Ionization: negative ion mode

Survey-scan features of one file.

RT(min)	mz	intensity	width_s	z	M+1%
11.59	160.846	3.2e1	14	-	-
11.59	159.867	1.0e1	5	-	-
11.60	146.942	1.2e1	5	-	-
11.61	187.848	8.1e0	6	-	-
11.62	117.930	2.4e1	3	-	-
11.63	134.898	2.6e1	8	-	-
11.63	125.930	1.8e1	10	-	-
11.63	168.837	1.4e1	4	-	-
11.64	207.844	1.1e1	6	-	-
11.65	170.834	3.0e1	3	-	-
11.65	178.977	9.8e0	8	-	-
11.66	183.017	1.3e1	6	-	-
11.66	161.872	1.2e1	4	-	-
11.66	155.867	7.7e0	5	-	-
11.67	405.274	2.3e1	18	-	-
11.67	179.844	1.0e1	4	-	-
11.67	199.807	1.0e1	5	-	-
11.67	144.925	8.5e0	5	-	-
11.67	457.796	4.1e0	5	-	-
11.69	137.010	3.4e1	42	-	-
11.69	114.939	1.6e1	6	-	-
11.69	339.204	9.1e0	4	-	-
11.69	174.879	8.5e0	4	-	-
11.70	174.838	1.3e1	6	-	-
11.70	207.839	1.2e1	5	-	-
11.70	325.181	1.1e1	4	-	-
11.70	145.935	7.1e0	4	-	-
11.71	125.877	3.2e1	18	-	-
11.71	127.872	2.2e1	12	-	-
11.71	195.809	1.8e1	4	-	-
11.71	114.935	1.4e1	11	-	-
11.71	311.166	1.1e1	5	-	-
11.72	125.874	2.9e1	10	-	-
11.72	117.932	2.7e1	8	-	-
11.72	141.868	1.0e1	6	-	-
11.72	118.933	9.1e0	7	-	-
11.72	128.928	6.4e0	6	-	-
11.72	153.869	6.1e0	6	-	-
11.73	117.928	2.9e1	9	-	-
11.73	103.924	1.3e1	8	-	-
